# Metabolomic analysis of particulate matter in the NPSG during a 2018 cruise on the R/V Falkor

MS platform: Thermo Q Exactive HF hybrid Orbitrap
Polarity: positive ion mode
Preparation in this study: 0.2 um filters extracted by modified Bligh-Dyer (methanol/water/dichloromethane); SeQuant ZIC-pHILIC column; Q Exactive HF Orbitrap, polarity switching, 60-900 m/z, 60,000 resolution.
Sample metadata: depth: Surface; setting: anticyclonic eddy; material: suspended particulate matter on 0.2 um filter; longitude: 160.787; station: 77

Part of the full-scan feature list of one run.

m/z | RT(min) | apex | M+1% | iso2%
126.103 | 9.24 | 2.2e5 | - | -
109.076 | 9.24 | 2.1e5 | - | -
603.066 | 9.24 | 1.8e5 | - | -
723.052 | 9.24 | 1.6e5 | - | -
151.087 | 9.24 | 1.6e5 | - | -
114.103 | 9.24 | 1.5e5 | - | -
134.118 | 9.24 | 1.4e5 | - | -
397.044 | 9.24 | 1.4e5 | - | -
664.058 | 9.24 | 1.4e5 | - | -
600.020 | 9.24 | 1.2e5 | 60 | 43
449.048 | 9.24 | 1.2e5 | - | -
112.087 | 9.24 | 1.2e5 | - | -
452.045 | 9.24 | 1.2e5 | - | -
313.545 | 9.24 | 1.1e5 | - | -
170.140 | 9.24 | 1.1e5 | - | -
554.557 | 9.24 | 9.7e4 | - | -
363.553 | 9.24 | 9.2e4 | - | -
88.087 | 9.24 | 9.1e4 | - | -
551.561 | 9.24 | 9.0e4 | - | -
760.028 | 9.24 | 8.9e4 | - | -
762.025 | 9.24 | 8.4e4 | 74 | 56
99.092 | 9.24 | 7.6e4 | - | -
526.558 | 9.24 | 6.7e4 | - | -
115.557 | 9.24 | 6.4e4 | - | -
527.556 | 9.24 | 6.2e4 | - | -
234.041 | 9.24 | 5.5e4 | - | -
578.562 | 9.24 | 5.2e4 | - | -
758.031 | 9.24 | 4.3e4 | - | -
817.075 | 9.24 | 3.8e4 | - | -
495.063 | 9.25 | 3.1e5 | - | -
872.076 | 9.25 | 2.9e5 | - | -
873.075 | 9.25 | 2.8e5 | - | -
205.986 | 9.25 | 2.6e5 | - | -
875.072 | 9.25 | 2.6e5 | 78 | 57
86.072 | 9.25 | 2.0e5 | - | -
174.988 | 9.25 | 1.9e5 | - | -
871.078 | 9.25 | 1.9e5 | - | -
656.070 | 9.25 | 1.9e5 | - | -
549.065 | 9.25 | 1.7e5 | - | -
714.566 | 9.25 | 1.4e5 | - | -
180.105 | 9.25 | 1.3e5 | - | -
209.981 | 9.25 | 1.3e5 | - | -
712.569 | 9.25 | 1.3e5 | - | -
121.076 | 9.25 | 9.8e4 | - | -
761.028 | 9.25 | 8.9e4 | - | -
83.536 | 9.25 | 8.3e4 | - | -
127.098 | 9.25 | 7.9e4 | - | -
139.098 | 9.25 | 7.2e4 | - | -
359.508 | 9.25 | 6.1e4 | - | -
580.558 | 9.25 | 6.0e4 | - | -
525.559 | 9.25 | 5.8e4 | - | -
309.551 | 9.25 | 5.1e4 | - | -
133.968 | 9.25 | 4.4e4 | - | -
99.532 | 9.25 | 4.3e4 | - | -
368.546 | 9.25 | 4.2e4 | - | -
445.055 | 9.27 | 3.4e5 | - | -
115.958 | 9.27 | 3.1e5 | - | -
103.051 | 9.27 | 2.7e5 | - | -
609.057 | 9.27 | 2.3e5 | 33 | -
420.550 | 9.27 | 2.1e5 | - | -
181.986 | 9.27 | 2.1e5 | - | -
111.039 | 9.27 | 1.9e5 | - | -
209.987 | 9.27 | 1.7e5 | - | -
168.961 | 9.27 | 1.7e5 | - | -
174.995 | 9.27 | 1.5e5 | - | -
552.560 | 9.27 | 1.4e5 | - | -
416.556 | 9.27 | 1.3e5 | - | -
505.048 | 9.27 | 1.3e5 | - | -
117.955 | 9.27 | 1.1e5 | - | -
367.094 | 9.27 | 1.0e5 | - | -
500.054 | 9.27 | 9.3e4 | - | -
558.051 | 9.27 | 9.3e4 | - | -
230.047 | 9.27 | 8.9e4 | - | -
217.963 | 9.27 | 8.1e4 | - | -
95.546 | 9.27 | 7.3e4 | - | -
104.050 | 9.27 | 6.3e4 | - | -
422.547 | 9.27 | 6.0e4 | - | -
293.931 | 9.27 | 6.0e4 | - | -
176.992 | 9.27 | 5.6e4 | - | -
556.554 | 9.27 | 5.4e4 | - | -
360.507 | 9.27 | 5.2e4 | - | -
524.560 | 9.27 | 4.8e4 | - | -
440.012 | 9.27 | 4.2e4 | - | -
186.971 | 9.27 | 4.0e4 | - | -
557.053 | 9.28 | 1.4e5 | - | -
392.051 | 9.28 | 1.2e5 | - | -
101.071 | 9.28 | 1.2e5 | - | -
91.543 | 9.28 | 9.0e4 | - | -
200.001 | 9.28 | 6.6e4 | - | -
184.984 | 9.28 | 4.2e4 | - | -
603.016 | 9.28 | 4.2e4 | - | -
158.975 | 9.28 | 4.2e4 | - | -
419.552 | 9.30 | 2.9e5 | - | -
417.555 | 9.30 | 2.2e5 | - | -
311.548 | 9.30 | 1.8e5 | - | -
364.552 | 9.30 | 1.5e5 | - | -
870.080 | 9.30 | 1.2e5 | - | -
443.057 | 9.30 | 9.5e4 | - | -
122.547 | 9.30 | 8.2e4 | - | -
716.562 | 9.30 | 5.9e4 | - | -
100.087 | 9.30 | 5.3e4 | - | -
365.550 | 9.31 | 2.0e5 | - | -
211.984 | 9.31 | 1.3e5 | - | -
720.056 | 9.31 | 1.2e5 | - | -
185.981 | 9.31 | 9.7e4 | - | -
367.547 | 9.31 | 9.6e4 | - | -
471.557 | 9.31 | 9.1e4 | - | -
878.067 | 9.31 | 8.0e4 | - | -
599.022 | 9.31 | 6.9e4 | - | -
819.072 | 9.31 | 6.1e4 | - | -
874.570 | 9.31 | 4.8e4 | - | -
740.566 | 9.31 | 4.3e4 | - | -
713.568 | 9.33 | 1.4e5 | - | -
104.082 | 9.33 | 1.2e5 | - | -
869.080 | 9.33 | 5.6e4 | - | -
76.027 | 9.33 | 5.2e4 | - | -
473.554 | 9.34 | 8.0e4 | - | -
555.556 | 9.34 | 7.0e4 | - | -
550.562 | 9.34 | 5.8e4 | - | -
660.064 | 9.36 | 3.6e5 | - | -
604.065 | 9.36 | 1.7e5 | - | -
341.045 | 9.36 | 1.6e5 | - | -
472.555 | 9.36 | 1.2e5 | - | -
715.565 | 9.36 | 8.6e4 | - | -
167.958 | 9.36 | 5.3e4 | - | -
579.560 | 9.36 | 4.5e4 | - | -
498.057 | 9.37 | 8.3e4 | - | -
121.089 | 9.37 | 5.6e4 | - | -
717.560 | 9.37 | 4.0e4 | - | -
739.568 | 9.37 | 3.8e4 | - | -
246.117 | 9.39 | 7.6e4 | - | -
253.148 | 9.39 | 4.8e4 | - | -
199.004 | 9.39 | 4.3e4 | - | -
186.965 | 9.44 | 4.3e4 | - | -
181.069 | 9.45 | 7.6e4 | - | -
182.970 | 9.47 | 8.2e4 | - | -
183.984 | 9.48 | 2.2e5 | - | -
117.055 | 9.48 | 1.8e5 | - | -
88.064 | 9.48 | 9.4e4 | - | -
722.052 | 9.48 | 5.3e4 | - | -
724.013 | 9.48 | 4.6e4 | - | -
238.984 | 9.48 | 4.2e4 | - | -
128.983 | 9.50 | 8.0e4 | - | -
358.510 | 9.50 | 4.9e4 | - | -
157.978 | 9.50 | 4.0e4 | - | -
168.954 | 9.51 | 1.7e5 | - | -
184.968 | 9.51 | 1.0e5 | - | -
172.007 | 9.53 | 1.5e5 | - | -
180.077 | 9.53 | 1.3e5 | - | -
219.960 | 9.53 | 1.0e5 | - | -
236.987 | 9.53 | 6.3e4 | - | -
170.010 | 9.56 | 1.6e5 | - | -
303.903 | 9.56 | 5.6e4 | - | -
279.903 | 9.56 | 3.8e4 | - | -
716.025 | 9.57 | 1.5e5 | - | -
269.105 | 9.57 | 1.4e5 | - | -
714.029 | 9.57 | 7.7e4 | - | -
301.906 | 9.57 | 7.4e4 | - | -
341.009 | 9.57 | 6.0e4 | - | -
163.012 | 9.57 | 5.5e4 | - | -
345.003 | 9.59 | 1.1e5 | - | -
343.006 | 9.59 | 1.0e5 | - | -
722.016 | 9.59 | 9.5e4 | - | -
221.957 | 9.59 | 5.3e4 | - | -
162.076 | 9.59 | 4.8e4 | - | -
718.022 | 9.61 | 2.0e5 | - | -
275.956 | 9.61 | 1.1e5 | - | -
347.145 | 9.61 | 8.1e4 | - | -
234.929 | 9.61 | 7.4e4 | - | -
266.914 | 9.61 | 7.2e4 | - | -
130.980 | 9.61 | 7.1e4 | - | -
385.849 | 9.61 | 6.1e4 | - | -
199.966 | 9.61 | 5.5e4 | - | -
264.916 | 9.61 | 5.1e4 | - | -
347.000 | 9.61 | 4.4e4 | - | -
299.909 | 9.61 | 4.2e4 | - | -
266.930 | 9.61 | 4.1e4 | - | -
265.930 | 9.62 | 1.2e5 | - | -
236.926 | 9.62 | 8.2e4 | - | -
157.939 | 9.64 | 1.9e5 | - | -
288.933 | 9.64 | 1.2e5 | - | -
267.927 | 9.64 | 8.7e4 | - | -
263.932 | 9.64 | 8.6e4 | - | -
293.931 | 9.64 | 5.3e4 | - | -
177.946 | 9.64 | 4.2e4 | - | -
720.019 | 9.65 | 1.5e5 | - | -
252.904 | 9.65 | 9.1e4 | - | -
383.852 | 9.65 | 7.5e4 | - | -
250.907 | 9.65 | 6.2e4 | - | -
279.950 | 9.65 | 6.0e4 | - | -
161.033 | 9.65 | 4.9e4 | - | -
387.847 | 9.65 | 4.3e4 | - | -
270.885 | 9.65 | 4.3e4 | - | -
315.880 | 9.65 | 3.9e4 | - | -
200.962 | 9.67 | 2.7e5 | - | -
294.885 | 9.67 | 2.2e5 | 26 | 63
159.936 | 9.67 | 1.3e5 | - | -
277.953 | 9.67 | 1.2e5 | - | -
217.894 | 9.67 | 4.7e4 | - | -
186.028 | 9.68 | 2.7e5 | - | -
